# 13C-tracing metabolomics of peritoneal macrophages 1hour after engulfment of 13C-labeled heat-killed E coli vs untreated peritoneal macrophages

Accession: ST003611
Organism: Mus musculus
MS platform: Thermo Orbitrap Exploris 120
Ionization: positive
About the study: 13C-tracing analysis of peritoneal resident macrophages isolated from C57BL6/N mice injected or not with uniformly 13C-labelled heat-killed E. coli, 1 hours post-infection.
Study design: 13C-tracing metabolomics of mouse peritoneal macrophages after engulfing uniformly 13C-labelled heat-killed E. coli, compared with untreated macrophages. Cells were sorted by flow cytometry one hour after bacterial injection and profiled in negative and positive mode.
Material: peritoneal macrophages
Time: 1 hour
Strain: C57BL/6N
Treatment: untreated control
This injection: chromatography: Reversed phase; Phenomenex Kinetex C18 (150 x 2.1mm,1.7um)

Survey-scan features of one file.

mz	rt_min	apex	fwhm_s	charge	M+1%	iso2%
166.714	1.96	7.9e4	2	-	-	-
420.266	1.96	7.6e4	5	-	-	-
357.246	1.96	6.2e4	6	-	-	-
393.298	1.96	1.5e6	9	1	26	-
421.265	1.96	4.3e5	11	2	81	-
526.314	1.96	3.0e5	12	1	34	-
112.520	1.96	1.9e5	4	-	-	-
478.329	1.96	1.4e5	9	-	-	-
272.259	1.96	1.1e5	1	-	-	-
331.418	1.96	1.0e5	2	-	-	-
433.808	1.96	1.0e5	3	-	-	-
419.250	1.96	9.7e4	12	-	-	-
511.303	1.96	7.7e4	2	-	-	-
333.204	1.96	7.3e4	8	-	-	-
406.748	1.97	7.4e5	10	-	-	-
227.201	1.97	3.8e5	4	-	-	-
415.763	1.97	3.6e5	11	-	-	-
186.131	1.97	2.1e5	10	-	-	-
288.253	1.97	1.8e5	2	-	-	-
414.281	1.97	1.7e5	6	-	-	-
435.308	1.97	1.7e5	7	-	-	-
432.764	1.97	1.6e5	8	-	-	-
431.756	1.97	1.3e5	7	-	-	-
187.729	1.97	9.6e4	3	-	-	-
364.269	1.97	7.8e4	3	-	-	-
316.660	1.97	6.0e5	2	2	27	-
288.290	1.97	2.7e5	2	-	-	-
512.394	1.97	2.5e5	2	-	-	-
386.750	1.97	1.8e5	8	-	-	-
254.148	1.97	1.8e5	7	-	-	-
104.107	1.97	1.4e5	3	-	-	-
197.154	1.97	1.4e5	8	-	-	-
311.133	1.97	1.4e5	7	-	-	-
354.136	1.97	1.3e5	6	-	-	-
259.190	1.97	1.1e5	11	-	-	-
219.195	1.97	9.1e4	1	-	-	-
295.148	1.97	9.0e4	1	-	-	-
256.263	1.97	8.6e4	10	-	-	-
258.170	1.97	8.3e4	2	-	-	-
518.322	1.97	1.1e6	2	1	27	-
99.512	1.97	1.0e6	4	-	-	-
705.590	1.97	3.8e5	4	-	-	-
275.633	1.97	1.9e5	2	-	-	-
596.265	1.97	1.7e5	2	-	-	-
378.735	1.97	1.6e5	10	-	-	-
433.298	1.97	1.6e5	11	-	-	-
388.306	1.97	1.5e5	2	-	-	-
346.109	1.97	1.4e5	2	-	-	-
860.510	1.97	1.2e5	10	-	-	-
399.740	1.97	1.2e5	13	-	-	-
200.237	1.97	1.1e5	1	-	-	-
655.422	1.97	9.0e4	2	-	-	-
408.258	1.98	9.2e5	10	2	26	-
131.534	1.98	7.1e5	14	-	-	-
344.280	1.98	6.5e5	2	1	22	-
446.239	1.98	1.9e5	2	-	-	-
215.164	1.98	1.5e5	4	-	-	-
790.559	1.98	1.4e5	14	-	-	-
214.180	1.98	1.4e5	2	-	-	-
454.293	1.98	1.3e5	20	-	-	-
610.335	1.98	9.8e4	15	-	-	-
99.081	1.98	9.6e4	2	-	-	-
244.264	1.98	8.4e4	2	-	-	-
527.297	1.98	7.3e4	1	-	-	-
227.164	1.98	4.7e5	2	-	-	-
400.765	1.98	3.3e5	9	-	-	-
209.154	1.98	2.5e5	3	-	-	-
451.194	1.98	1.8e5	2	-	-	-
442.338	1.98	1.7e5	2	-	-	-
420.290	1.98	1.3e5	9	-	-	-
788.546	1.98	1.3e5	12	-	-	-
84.044	1.98	9.0e4	9	-	-	-
251.201	1.98	8.3e4	11	-	-	-
504.345	1.98	7.8e4	5	-	-	-
338.267	1.98	7.3e4	1	-	-	-
327.216	1.98	7.2e4	4	-	-	-
230.248	1.99	9.4e5	2	1	17	-
85.076	1.99	5.4e5	2	-	-	-
163.112	1.99	4.0e5	2	-	-	-
759.040	1.99	1.0e5	8	-	-	-
120.026	1.99	8.5e4	1	-	-	-
255.196	1.99	7.7e4	15	-	-	-
447.293	1.99	7.3e4	2	-	-	-
343.295	1.99	1.1e6	2	1	21	-
234.114	1.99	6.4e5	2	2	24	-
705.589	1.99	4.6e5	2	-	-	-
365.278	1.99	4.3e5	2	-	-	-
407.249	1.99	2.8e5	10	-	-	-
214.253	1.99	2.0e5	2	-	-	-
428.771	1.99	1.6e5	7	-	-	-
394.743	1.99	1.5e5	8	-	-	-
298.274	1.99	1.4e5	2	-	-	-
544.371	1.99	1.1e5	2	-	-	-
213.600	2.00	1.5e6	2	2	20	-
313.237	2.00	1.1e6	2	1	20	-
299.110	2.00	5.6e5	2	-	-	-
277.128	2.00	3.5e5	2	-	-	-
426.194	2.00	3.3e5	2	-	-	-
228.269	2.00	1.9e5	2	-	-	-
185.117	2.00	1.2e5	1	-	-	-
508.340	2.00	1.2e5	8	-	-	-
225.108	2.00	1.1e5	1	-	-	-
510.391	2.00	9.3e4	5	-	-	-
327.141	2.00	8.4e4	1	-	-	-
223.133	2.00	8.3e4	2	-	-	-
572.876	2.00	8.0e4	1	-	-	-
212.603	2.00	7.9e4	2	-	-	-
241.216	2.00	7.6e4	5	-	-	-
235.130	2.00	7.2e4	1	-	-	-
433.308	2.00	7.0e4	2	-	-	-
455.827	2.00	6.9e4	2	-	-	-
385.167	2.00	3.2e5	2	-	-	-
418.748	2.00	2.0e5	12	-	-	-
277.216	2.00	1.6e5	2	-	-	-
322.186	2.00	1.5e5	2	-	-	-
250.619	2.00	1.5e5	1	-	-	-
311.222	2.00	1.4e5	16	-	-	-
195.138	2.00	1.4e5	8	-	-	-
348.274	2.00	1.3e5	1	-	-	-
293.211	2.00	1.2e5	13	-	-	-
181.159	2.00	6.9e4	2	-	-	-
387.274	2.01	1.0e6	2	1	24	-
230.106	2.01	3.5e5	2	2	23	-
369.263	2.01	1.6e5	2	-	-	-
443.241	2.01	1.3e5	2	-	-	-
441.277	2.01	1.1e5	5	-	-	-
346.259	2.01	1.0e5	14	-	-	-
791.563	2.01	8.7e4	6	-	-	-
652.382	2.01	8.6e4	9	-	-	-
680.414	2.01	8.3e4	9	-	-	-
216.141	2.01	8.1e4	2	-	-	-
814.094	2.01	6.9e4	7	-	-	-
370.295	2.01	1.7e5	2	-	-	-
419.756	2.01	1.7e5	10	-	-	-
270.279	2.01	8.3e4	2	-	-	-
136.022	2.01	7.3e4	2	-	-	-
433.808	2.01	6.9e4	2	-	-	-
401.266	2.02	1.6e5	8	-	-	-
392.742	2.02	6.5e4	2	-	-	-
302.305	2.02	5.2e5	2	1	21	-
480.309	2.02	4.2e5	22	-	-	-
800.552	2.02	1.6e5	1	-	-	-
318.300	2.02	1.4e5	2	-	-	-
773.529	2.02	1.2e5	12	2	79	-
267.195	2.02	9.2e4	8	-	-	-
433.799	2.02	9.1e4	8	-	-	-
278.610	2.02	8.0e4	2	-	-	-
636.424	2.02	7.4e4	4	-	-	-
580.361	2.02	6.9e4	1	-	-	-
803.501	2.02	6.1e4	1	-	-	-
705.589	2.02	4.0e5	3	1	53	19
288.641	2.02	3.7e5	2	2	30	-
708.545	2.02	1.6e5	17	-	-	-
357.803	2.02	1.6e5	13	-	-	-
261.110	2.02	1.1e5	2	-	-	-
155.143	2.02	9.1e4	6	-	-	-
269.175	2.02	6.7e4	2	-	-	-
544.338	2.03	3.1e5	2	-	-	-
546.488	2.03	1.7e5	13	-	-	-
799.545	2.03	9.1e4	6	-	-	-
798.541	2.03	8.2e4	8	-	-	-
366.808	2.03	7.5e4	2	-	-	-
132.035	2.03	6.5e4	2	-	-	-
228.196	2.03	1.4e6	2	1	10	-
253.264	2.03	4.1e5	2	-	-	-
250.178	2.03	2.9e5	2	-	-	-
788.047	2.03	1.1e5	12	-	-	-
733.613	2.03	9.6e4	10	-	-	-
270.316	2.04	2.4e5	2	-	-	-
191.164	2.04	1.4e5	2	-	-	-
500.379	2.04	1.2e5	2	-	-	-
223.169	2.04	8.4e4	18	-	-	-
441.277	2.04	7.0e4	4	-	-	-
300.290	2.04	1.5e6	2	1	18	-
213.146	2.04	7.5e5	2	-	-	-
110.023	2.04	1.7e5	1	-	-	-
718.594	2.04	7.2e4	8	-	-	-
775.038	2.04	7.2e4	5	-	-	-
272.258	2.05	6.7e5	2	1	19	-
416.337	2.05	4.3e5	2	1	28	-
352.793	2.05	2.2e5	14	-	-	-
394.743	2.05	1.2e5	2	-	-	-
135.081	2.05	1.1e5	1	-	-	-
594.377	2.05	8.0e4	2	-	-	-
282.279	2.05	3.6e5	2	1	26	-
385.333	2.05	2.4e5	12	-	-	-
101.035	2.05	1.6e5	2	-	-	-
223.064	2.05	1.4e5	2	-	-	-
786.539	2.05	1.0e5	8	-	-	-
393.330	2.05	1.0e5	10	-	-	-
474.270	2.05	7.7e4	2	-	-	-
791.626	2.05	7.0e4	17	-	-	-
391.333	2.05	6.9e4	5	-	-	-
764.607	2.05	6.2e4	3	-	-	-
372.311	2.06	1.6e6	2	1	22	-
374.326	2.06	2.9e5	2	-	-	-
255.159	2.06	2.2e5	2	-	-	-
301.075	2.06	2.1e5	2	-	-	-
787.545	2.06	1.5e5	9	-	-	-
481.312	2.06	1.4e5	15	-	-	-
737.579	2.06	1.3e5	14	-	-	-
384.325	2.06	1.1e5	8	-	-	-
479.225	2.06	8.2e4	3	-	-	-
279.093	2.06	1.2e6	2	1	19	-
407.346	2.06	7.2e5	13	2	54	-
398.340	2.06	6.4e5	12	2	55	-
799.669	2.06	1.8e5	15	1	60	-
366.307	2.06	1.6e5	3	-	-	-
184.073	2.06	1.6e5	13	-	-	-
394.338	2.06	1.5e5	10	-	-	-
253.216	2.06	1.2e5	22	-	-	-
284.295	2.06	1.1e5	2	-	-	-
151.112	2.06	9.3e4	2	-	-	-
397.333	2.06	7.2e4	4	-	-	-
500.277	2.06	6.3e4	5	-	-	-
304.300	2.06	1.2e6	2	1	23	-
151.075	2.06	3.6e5	2	-	-	-
213.600	2.06	3.4e5	2	2	21	-
720.592	2.06	3.1e5	14	-	-	-
203.201	2.06	2.9e5	2	-	-	-
775.605	2.06	1.6e5	21	-	-	-
348.274	2.06	1.5e5	2	-	-	-
185.117	2.06	1.0e5	2	-	-	-
341.251	2.06	9.1e4	11	-	-	-
386.732	2.06	6.4e4	3	-	-	-
381.330	2.06	6.2e4	3	-	-	-
313.237	2.07	1.2e6	2	1	18	-
258.279	2.07	7.6e5	2	1	18	-
352.291	2.07	4.7e5	16	-	-	-
719.578	2.07	4.4e5	23	-	-	-
385.167	2.07	2.7e5	2	-	-	-
78.175	2.07	2.2e5	14	-	-	-
192.138	2.07	2.1e5	2	-	-	-
442.353	2.07	1.9e5	2	-	-	-
215.164	2.07	1.5e5	2	-	-	-
385.834	2.07	1.3e5	14	-	-	-
242.284	2.07	9.1e4	3	-	-	-
722.561	2.07	9.0e4	6	-	-	-
342.373	2.07	8.7e4	5	-	-	-
112.520	2.07	8.3e4	1	-	-	-
239.201	2.07	7.6e4	5	-	-	-
237.149	2.07	6.3e4	3	-	-	-
762.591	2.07	1.4e6	22	-	-	-
83.060	2.07	1.3e6	1	-	-	-
746.606	2.07	1.0e6	21	-	-	-
113.071	2.07	8.6e5	1	-	-	-
731.607	2.07	6.9e5	15	1	50	-
787.669	2.07	5.6e5	14	1	48	15
302.305	2.07	3.9e5	2	-	-	-
811.670	2.07	3.1e5	15	-	-	-
140.082	2.07	2.9e5	2	-	-	-
415.212	2.07	2.8e5	2	1	29	-
99.056	2.07	2.6e5	2	-	-	-
81.619	2.07	2.4e5	15	-	-	-
115.050	2.07	2.4e5	2	-	-	-
277.216	2.07	1.6e5	2	-	-	-
774.637	2.07	1.5e5	21	-	-	-
678.471	2.07	1.2e5	6	1	43	-
103.087	2.07	1.2e5	3	-	-	-
185.190	2.07	1.2e5	2	-	-	-
210.185	2.07	1.0e5	2	-	-	-
76.039	2.07	9.8e4	2	-	-	-
87.625	2.07	9.0e4	16	-	-	-
181.122	2.07	7.7e4	3	-	-	-
729.591	2.07	6.5e4	8	-	-	-
706.539	2.08	1.7e6	16	1	39	-
744.590	2.08	8.5e5	21	1	49	-
84.510	2.08	6.1e5	54	-	-	-
736.577	2.08	5.5e5	15	-	-	-
398.327	2.08	5.0e5	2	1	22	15
357.301	2.08	3.4e5	12	-	-	-
81.395	2.08	3.4e5	17	-	-	-
770.606	2.08	3.3e5	21	-	-	-
84.286	2.08	2.1e5	20	-	-	-
786.656	2.08	1.5e5	16	-	-	-
717.591	2.08	1.4e5	16	-	-	-
81.507	2.08	1.3e5	17	-	-	-
344.316	2.08	1.3e5	1	-	-	-
353.801	2.08	1.1e5	8	-	-	-
558.421	2.08	1.0e5	2	-	-	-
243.195	2.08	9.8e4	5	-	-	-
90.410	2.08	9.4e4	13	-	-	-
666.434	2.08	9.0e4	2	-	-	-
801.054	2.08	8.5e4	9	-	-	-
78.287	2.08	8.5e4	15	-	-	-
78.505	2.08	7.5e4	10	-	-	-
283.190	2.08	6.7e4	3	-	-	-
536.166	2.08	8.5e5	14	-	-	-
692.559	2.08	3.5e5	16	1	47	-
814.634	2.08	2.5e5	16	-	-	-
650.440	2.08	1.8e5	15	-	-	-
225.185	2.08	1.1e5	16	-	-	-
423.236	2.08	9.3e4	2	-	-	-
274.201	2.08	6.3e4	2	-	-	-
401.266	2.08	6.2e4	2	-	-	-
256.300	2.09	9.3e5	2	1	17	-
448.342	2.09	2.8e5	2	1	31	-
730.576	2.09	1.3e5	12	-	-	-
440.358	2.09	1.2e5	5	-	-	-
225.149	2.09	1.1e5	2	-	-	-
488.311	2.09	9.6e4	3	-	-	-
775.639	2.09	8.6e4	14	-	-	-
838.631	2.09	8.4e4	2	-	-	-
279.157	2.09	8.4e4	2	-	-	-
301.654	2.09	6.5e4	2	-	-	-
327.008	2.09	4.2e5	2	-	-	-
771.608	2.09	1.7e5	20	-	-	-
399.344	2.09	1.3e5	7	-	-	-
754.573	2.09	1.2e5	21	-	-	-
484.385	2.09	1.2e5	5	-	-	-
81.731	2.09	9.9e4	14	-	-	-
225.196	2.09	9.7e4	1	-	-	-
616.177	2.09	9.6e4	7	-	-	-
519.139	2.09	8.9e4	12	-	-	-
396.332	2.09	7.9e4	3	-	-	-
84.398	2.09	7.8e4	17	-	-	-
329.005	2.10	5.1e5	2	-	-	-
311.185	2.10	5.1e5	2	1	20	-
424.342	2.10	3.8e5	2	1	26	-
537.166	2.10	3.7e5	14	-	-	-
300.290	2.10	3.5e5	2	-	-	-
99.014	2.10	3.1e5	3	-	-	-
812.672	2.10	1.8e5	16	-	-	-
386.327	2.10	1.5e5	2	-	-	-
608.393	2.10	1.4e5	5	-	-	-
331.002	2.10	1.4e5	1	-	-	-
251.201	2.10	7.5e4	4	-	-	-
403.139	2.10	7.2e4	1	-	-	-
83.060	2.10	8.9e5	1	-	-	-
209.154	2.10	3.2e5	2	-	-	-
199.181	2.10	1.3e5	2	-	-	-
787.039	2.10	1.1e5	9	-	-	-
530.390	2.10	9.9e4	1	-	-	-
763.627	2.10	9.2e4	20	-	-	-
774.601	2.11	3.3e5	22	-	-	-
102.092	2.11	1.5e5	99	-	-	-
480.345	2.11	1.4e5	3	-	-	-
171.138	2.11	1.2e5	5	-	-	-
168.080	2.11	1.1e5	1	-	-	-
442.337	2.11	1.0e5	2	-	-	-
753.588	2.11	7.6e4	19	-	-	-
782.062	2.11	7.0e4	3	-	-	-
298.347	2.11	6.2e5	2	1	25	-
720.555	2.11	5.5e5	17	-	-	-
763.597	2.11	2.8e5	20	-	-	-
748.578	2.11	1.6e5	19	-	-	-
748.613	2.11	1.5e5	14	-	-	-
721.595	2.11	1.5e5	12	-	-	-
815.637	2.11	1.3e5	28	-	-	-
398.312	2.11	1.2e5	1	-	-	-
151.112	2.11	1.2e5	3	-	-	-
486.364	2.11	1.0e5	2	-	-	-
271.188	2.11	1.0e5	1	-	-	-
281.295	2.11	7.8e5	2	1	22	-
785.653	2.11	3.0e5	15	-	-	-
549.380	2.11	3.0e5	2	2	71	-
571.393	2.11	1.9e5	2	-	-	-
235.069	2.11	1.8e5	2	-	-	-
330.337	2.11	1.8e5	2	-	-	-
397.201	2.11	1.5e5	1	-	-	-
515.137	2.11	1.1e5	1	-	-	-
249.206	2.11	1.1e5	2	-	-	-
528.411	2.11	9.5e4	4	-	-	-
760.632	2.11	9.1e4	18	-	-	-
299.183	2.11	7.2e4	2	-	-	-
354.285	2.11	6.9e4	1	-	-	-
664.456	2.11	6.8e4	3	-	-	-
213.149	2.11	6.1e4	1	-	-	-
460.269	2.12	1.4e6	2	1	27	4
453.167	2.12	5.3e5	2	1	30	-
281.138	2.12	3.6e5	2	1	16	-
255.582	2.12	3.2e5	2	2	33	-
235.133	2.12	3.0e5	2	-	-	-
538.162	2.12	2.3e5	18	-	-	-
846.443	2.12	2.3e5	1	1	73	-
851.398	2.12	2.2e5	1	1	47	-
177.127	2.12	1.5e5	2	-	-	-
816.704	2.12	1.4e5	13	-	-	-
135.081	2.12	1.3e5	2	-	-	-
551.857	2.12	1.1e5	1	2	64	-
488.300	2.12	8.2e4	2	-	-	-
299.149	2.12	7.5e4	1	-	-	-
295.190	2.12	7.3e5	2	1	20	-
527.366	2.12	5.8e5	2	2	48	-
295.118	2.12	1.5e5	2	-	-	-
119.086	2.12	8.8e4	9	-	-	-
505.353	2.13	9.0e5	2	2	59	-
458.254	2.13	7.9e5	2	1	28	-
286.310	2.13	4.7e5	2	1	22	-
507.831	2.13	3.4e5	2	2	53	-
172.170	2.13	2.4e5	2	-	-	-
529.844	2.13	2.1e5	2	-	-	-
255.195	2.13	1.4e5	3	-	-	-
732.589	2.13	1.3e5	15	-	-	-
242.284	2.13	9.9e4	1	-	-	-
704.559	2.13	7.4e4	14	-	-	-
83.060	2.13	1.4e6	2	-	-	-
483.340	2.13	1.4e6	2	2	52	-
485.818	2.13	6.3e5	2	2	37	-
76.039	2.13	1.4e5	2	-	-	-
